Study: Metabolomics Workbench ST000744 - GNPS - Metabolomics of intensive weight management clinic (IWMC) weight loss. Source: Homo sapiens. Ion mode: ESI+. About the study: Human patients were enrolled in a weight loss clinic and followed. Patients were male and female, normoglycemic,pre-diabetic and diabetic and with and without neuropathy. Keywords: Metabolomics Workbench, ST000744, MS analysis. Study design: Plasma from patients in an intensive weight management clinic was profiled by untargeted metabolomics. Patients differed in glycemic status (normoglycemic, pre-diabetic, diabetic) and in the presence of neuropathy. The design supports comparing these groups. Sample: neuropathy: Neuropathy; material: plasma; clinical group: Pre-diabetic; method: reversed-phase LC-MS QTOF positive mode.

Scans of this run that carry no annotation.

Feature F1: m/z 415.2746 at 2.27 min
119.085:5 295.195:100 296.198:1 313.208:5 355.219:25 415.280:17

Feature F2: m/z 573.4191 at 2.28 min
261.046:2 295.193:1 317.188:1 439.380:1 453.185:11 457.364:1 513.201:1 513.334:4 532.173:1 537.435:2 541.396:1 555.447:5 571.584:1 571.628:1 573.425:100

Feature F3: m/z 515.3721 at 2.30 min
59.061:2 237.147:2 247.167:10 248.134:1 265.178:14 273.185:13 291.194:7 293.209:6 411.169:4 411.182:2 429.200:3 433.396:1 434.410:4 444.382:3 453.181:3 455.207:1 462.399:1 462.413:1 474.224:1 480.379:2 480.410:5 497.357:1 498.418:2 515.375:100

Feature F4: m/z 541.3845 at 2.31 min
89.060:12 90.064:3 133.086:30 134.086:9 177.113:15 178.114:7 221.139:3 239.147:3 283.172:5 284.177:5 319.231:3 321.248:3 327.201:100 328.205:80 459.206:3 487.414:4 488.433:4 505.423:8 506.430:11 523.439:11 524.422:46 539.697:3 541.388:73

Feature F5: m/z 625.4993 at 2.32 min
59.063:3 104.106:2 184.071:1 506.375:3 508.284:1 524.355:5 524.384:13 524.413:1 525.368:2 525.402:2 526.392:2 546.366:1 563.318:2 565.338:2 605.215:2 607.402:1 608.371:2 623.493:1 625.504:100

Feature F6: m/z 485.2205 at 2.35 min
59.061:1 151.050:1 215.142:2 223.052:11 241.057:1 241.186:1 271.209:5 279.117:7 297.126:3 305.228:3 305.239:2 321.200:1 324.324:5 327.236:2 335.173:4 361.096:1 365.260:1 365.284:2 373.104:4 403.216:1 425.198:1 427.386:7 429.158:34 450.367:1 467.388:1 468.368:1 468.391:2 485.222:100

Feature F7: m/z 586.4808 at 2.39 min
89.061:2 133.087:3 134.090:2 155.107:1 177.110:2 217.197:1 219.173:1 235.205:1 245.230:1 253.219:3 279.232:4 281.241:1 281.252:4 289.241:3 297.240:3 299.257:3 317.266:4 371.231:3 372.231:9 373.232:11 391.325:2 515.449:3 528.386:2 533.456:3 533.478:1 551.462:10 569.467:17 586.483:100

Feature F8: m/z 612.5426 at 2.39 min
169.123:1 185.117:3 261.220:2 263.238:3 277.216:3 279.233:14 281.247:2 297.244:5 315.255:5 317.272:2 357.352:2 375.365:4 391.359:16 399.328:2 403.360:3 405.376:13 417.344:3 421.369:4 429.374:1 435.349:20 449.265:2 463.383:2 523.452:3 525.378:3 541.463:5 559.475:51 577.485:100 595.496:67

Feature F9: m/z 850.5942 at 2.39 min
104.109:1 465.239:12 487.284:9 524.380:1 546.356:47 547.370:1 568.343:6 847.894:1 850.595:100

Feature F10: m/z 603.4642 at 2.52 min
321.210:96 601.592:1 603.468:100

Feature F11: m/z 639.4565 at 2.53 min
337.023:3 338.028:4 339.033:3 359.218:2 393.080:3 394.088:3 395.093:4 470.121:2 471.123:3 526.186:9 527.183:23 581.247:1 582.244:24 583.248:100 622.315:6 639.455:44

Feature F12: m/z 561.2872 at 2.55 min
59.065:8 279.236:3 441.157:18 457.341:3 501.329:6 525.456:7 525.477:6 543.468:16 544.455:4 561.283:100

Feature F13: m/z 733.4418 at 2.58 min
59.062:1 97.076:7 613.454:2 659.295:1 671.385:1 673.455:3 674.409:1 715.423:1 724.964:1 731.121:1 733.447:100

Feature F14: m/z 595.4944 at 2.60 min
149.103:3 159.116:3 231.199:3 263.232:3 279.228:8 280.242:4 293.248:3 297.234:3 307.253:4 317.110:8 317.128:3 375.361:8 391.357:12 405.372:19 421.371:3 429.384:3 435.341:7 435.358:7 449.352:3 463.384:4 524.450:6 541.476:8 542.468:5 542.489:7 559.470:54 560.481:47 577.478:100 578.483:28

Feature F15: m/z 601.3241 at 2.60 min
71.062:16 71.084:2 133.080:2 177.109:2 219.161:2 243.150:3 321.258:5 323.273:3 341.786:2 416.274:4 437.187:4 479.207:2 480.797:2 541.326:3 541.354:4 583.504:6 592.913:7 592.940:3 601.327:100

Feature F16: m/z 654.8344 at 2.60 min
337.023:6 393.088:5 394.092:1 469.122:3 525.182:15 526.185:7 581.246:50 582.248:33 637.308:93 638.312:100 654.835:2

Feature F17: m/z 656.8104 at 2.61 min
337.026:3 338.027:2 339.032:2 394.092:2 395.104:1 471.121:2 525.183:6 526.177:3 526.201:2 527.190:9 528.205:2 581.243:24 582.253:9 583.247:38 584.255:10 637.307:78 638.307:8 639.314:100 640.316:35 648.298:3 654.338:12 656.812:29

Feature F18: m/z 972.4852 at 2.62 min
525.181:2 581.245:15 582.250:2 637.307:100 638.311:19 654.332:36 655.335:6 972.485:28

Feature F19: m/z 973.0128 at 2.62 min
525.181:2 581.244:15 582.249:7 637.307:100 638.312:59 639.310:6 654.335:35 655.337:21 656.338:1

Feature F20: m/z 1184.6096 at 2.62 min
119.085:2 263.126:1 307.115:1 397.204:4 411.179:2 531.276:100 548.301:15 637.306:7 654.336:3 1184.604:67

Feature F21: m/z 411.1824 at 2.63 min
59.060:7 95.088:8 107.084:4 127.040:5 133.064:44 133.079:11 197.133:14 198.133:17 310.198:11 310.214:61 351.207:11 370.240:20 376.344:4 393.345:8 394.352:22 411.185:100

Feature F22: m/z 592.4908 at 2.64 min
161.130:2 171.109:2 173.131:2 175.149:3 265.216:4 279.231:10 280.234:2 283.210:2 291.226:5 385.347:2 387.327:3 387.366:4 389.349:4 403.357:18 431.368:2 439.358:2 443.342:2 445.325:3 449.364:2 457.384:2 461.361:8 475.377:8 521.434:10 539.453:12 557.457:100 575.324:2 575.348:3 575.468:85

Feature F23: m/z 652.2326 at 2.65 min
184.068:3 321.216:2 570.226:4 579.247:3 581.264:9 592.467:6 617.465:3 635.289:100 637.285:6

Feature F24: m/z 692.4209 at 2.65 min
119.086:6 184.073:3 259.162:2 259.182:2 279.124:5 295.120:4 301.151:2 413.198:5 413.259:1 414.272:1 414.286:1 414.328:2 457.192:3 541.327:8 545.245:2 545.267:10 563.269:14 619.310:6 619.362:2 632.427:6 659.266:8 659.308:5 660.281:7 660.332:8 675.332:3 675.387:98 690.172:3 692.422:100

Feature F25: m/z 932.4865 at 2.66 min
279.163:1 581.242:15 637.307:100 654.334:49 932.492:14

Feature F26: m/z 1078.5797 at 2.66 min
119.084:2 263.123:2 307.113:1 397.202:4 411.179:3 531.274:100 548.300:12 637.327:1 675.290:1 1078.572:59

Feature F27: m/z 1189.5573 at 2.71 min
553.257:100 659.289:1 1189.561:99

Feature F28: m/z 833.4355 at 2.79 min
59.063:1 281.050:1 302.153:1 553.258:6 553.283:2 554.265:17 555.261:21 773.368:2 815.327:1 815.609:1 833.436:100

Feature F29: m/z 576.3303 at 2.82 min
88.112:3 119.084:5 133.067:5 149.020:8 150.028:4 263.133:10 279.148:5 280.160:8 280.234:4 281.159:8 377.105:7 390.350:3 397.198:4 433.164:13 434.147:4 434.165:7 448.380:4 462.371:9 516.350:4 517.286:7 531.274:46 541.478:12 558.465:42 559.253:7 559.299:15 559.453:4 559.498:3 576.338:100

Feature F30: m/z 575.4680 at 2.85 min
149.022:11 150.026:3 171.105:3 205.085:6 206.088:3 241.199:2 279.159:13 279.232:1 280.162:13 297.180:2 297.236:1 321.035:2 335.179:1 377.094:8 389.333:1 403.361:5 417.369:1 433.156:15 433.328:3 447.354:7 461.349:1 475.377:3 515.349:2 521.430:3 539.449:7 543.399:1 557.456:29 575.467:100

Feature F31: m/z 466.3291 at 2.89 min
89.057:1 239.144:2 239.158:1 294.316:21 312.326:11 385.353:2 392.294:5 393.094:1 403.354:8 413.341:3 431.076:2 431.354:11 448.311:8 448.336:2 448.352:1 448.393:1 449.354:2 449.384:5 466.333:100

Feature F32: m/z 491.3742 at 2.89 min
57.077:1 89.061:9 101.112:1 124.081:1 133.086:8 135.107:1 177.111:4 179.125:2 199.131:3 221.137:6 309.196:5 362.218:4 370.740:3 371.235:1 397.274:1 403.351:2 431.360:4 435.160:2 441.269:1 459.292:2 474.329:1 474.353:1 476.292:2 482.856:33 483.358:6 489.804:1 489.854:1 491.377:100

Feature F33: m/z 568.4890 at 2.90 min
81.070:1 88.114:2 121.098:2 133.093:4 159.112:2 195.129:5 209.148:1 251.201:2 263.205:2 263.229:1 265.230:1 279.226:5 307.256:1 363.313:2 391.333:3 401.341:9 403.374:3 417.380:14 431.381:1 458.130:2 487.449:6 497.416:3 497.430:15 497.461:6 515.448:39 533.459:100 551.467:56 568.488:49

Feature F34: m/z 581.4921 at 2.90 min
59.063:10 139.113:1 301.130:6 301.147:16 302.145:27 302.173:1 303.149:20 323.144:3 417.243:1 494.230:1 521.293:1 521.364:4 525.172:7 528.490:1 545.478:6 545.503:10 546.456:6 546.496:3 563.395:9 563.477:5 563.503:4 564.496:3 581.493:100

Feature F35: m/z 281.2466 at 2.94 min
57.071:1 95.042:1 119.085:2 121.028:4 122.030:3 123.034:4 149.022:54 149.134:1 150.025:76 151.028:100 160.999:2 161.130:1 198.125:1 205.086:5 206.087:6 207.092:16 263.239:3 281.245:7

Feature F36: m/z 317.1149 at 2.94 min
55.056:3 59.065:2 69.071:4 71.087:2 81.071:2 83.089:2 95.088:2 110.102:3 121.101:2 123.113:2 147.112:2 157.129:1 161.131:4 163.149:2 175.151:3 179.135:4 245.229:8 253.246:2 256.955:4 256.969:15 257.127:2 263.236:12 263.257:2 281.248:37 282.261:3 299.254:5 300.257:8 317.116:100

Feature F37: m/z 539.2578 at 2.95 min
59.062:1 107.047:5 131.045:2 131.085:2 144.054:1 144.066:1 159.078:21 175.013:6 184.074:2 219.175:1 223.163:2 223.173:1 231.076:9 253.138:3 261.112:5 317.208:1 387.256:2 479.247:1 483.175:1 483.205:12 503.422:1 504.382:1 504.419:10 521.392:2 522.325:2 522.429:19 537.535:2 539.257:100

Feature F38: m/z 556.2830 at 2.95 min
107.053:3 159.079:16 175.017:6 223.067:5 224.064:2 225.060:4 231.067:2 231.082:5 253.120:2 267.004:2 267.992:4 281.056:2 283.054:4 355.069:3 356.062:3 357.072:13 371.101:9 371.234:5 372.106:8 373.100:20 483.190:11 483.245:2 503.455:2 521.440:3 538.466:2 539.146:5 539.260:100 539.435:6

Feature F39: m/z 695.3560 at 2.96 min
59.062:5 353.201:1 355.203:2 355.215:6 553.265:3 578.697:1 579.529:2 580.537:32 635.383:2 635.464:27 657.409:2 657.420:1 678.536:3 695.360:100

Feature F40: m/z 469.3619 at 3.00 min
59.063:6 88.114:4 89.060:8 133.085:12 177.121:5 221.146:5 313.307:4 318.294:3 321.285:3 340.210:10 357.333:5 388.364:3 397.255:5 398.362:12 405.375:7 406.376:33 409.253:6 415.247:7 415.349:9 416.364:48 433.356:7 434.374:61 452.337:12 452.380:24 459.281:5 460.849:57 461.349:8 469.358:100

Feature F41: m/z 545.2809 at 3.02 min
131.023:1 144.945:1 165.029:4 183.041:11 229.003:31 379.109:9 417.155:1 433.794:1 435.170:100 545.278:50

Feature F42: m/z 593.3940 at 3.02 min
59.063:8 109.104:2 161.134:10 173.131:2 277.224:3 279.234:4 280.241:5 295.244:4 315.242:3 339.265:7 385.355:2 390.337:12 414.191:2 417.360:2 442.372:6 504.422:4 512.481:4 533.228:4 533.354:9 540.420:4 540.455:17 540.475:4 557.403:4 557.445:11 558.457:63 575.467:14 576.324:14 576.474:100

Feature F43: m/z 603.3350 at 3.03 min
59.063:5 228.996:1 305.266:1 322.288:1 323.273:14 323.301:2 379.106:2 435.168:12 439.206:1 543.362:6 543.384:1 545.278:6 549.436:2 585.485:1 585.510:3 603.334:100

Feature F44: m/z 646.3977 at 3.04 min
59.063:1 98.064:1 102.129:7 115.086:2 277.211:1 301.135:5 368.251:3 368.270:2 435.171:8 437.170:1 483.350:4 545.263:4 573.308:1 586.276:4 586.409:2 611.460:3 629.429:1 646.403:100

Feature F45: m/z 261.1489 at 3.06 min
98.976:100 99.981:46 141.003:38 158.991:34 159.032:28 160.003:21 160.030:53 201.022:14 201.065:19 226.153:10 244.155:21 244.190:21 261.147:8

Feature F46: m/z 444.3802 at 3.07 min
59.063:30 125.091:2 135.114:2 139.112:2 177.167:1 181.151:2 185.115:3 211.164:1 269.246:1 297.264:1 310.215:10 311.286:1 324.224:3 324.240:2 363.355:4 381.370:15 384.261:3 391.336:2 395.322:1 408.411:1 409.347:1 409.371:10 427.231:2 427.346:2 427.365:3 427.381:1 427.401:1 444.382:100

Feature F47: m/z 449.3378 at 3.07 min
59.062:39 83.052:1 117.014:1 147.016:1 173.026:2 238.943:1 243.020:5 251.202:1 367.279:4 367.300:1 389.260:1 414.338:1 431.329:3 432.359:1 449.342:100

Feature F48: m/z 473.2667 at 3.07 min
59.061:12 88.115:6 301.144:2 413.269:5 420.382:2 420.414:1 473.266:100

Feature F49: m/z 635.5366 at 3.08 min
59.062:9 101.109:1 329.236:1 337.207:2 353.187:2 355.214:17 373.221:1 541.370:2 553.261:3 618.429:5 635.528:100

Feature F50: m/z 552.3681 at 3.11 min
59.067:3 119.085:20 168.003:3 184.072:45 198.088:3 279.160:2 279.239:3 297.243:5 297.297:5 367.278:7 380.289:6 401.264:4 463.424:4 471.424:2 476.228:40 494.233:17 498.447:2 499.453:23 511.185:22 511.220:2 516.442:3 517.444:4 534.397:7 534.443:2 534.472:84 535.351:100 535.420:4 552.363:47

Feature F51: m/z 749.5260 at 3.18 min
213.003:1 367.281:5 391.215:2 405.232:5 405.315:1 437.257:2 465.252:12 615.465:5 615.494:1 629.399:1 629.483:19 637.510:1 689.397:1 689.498:52 707.500:2 749.528:100
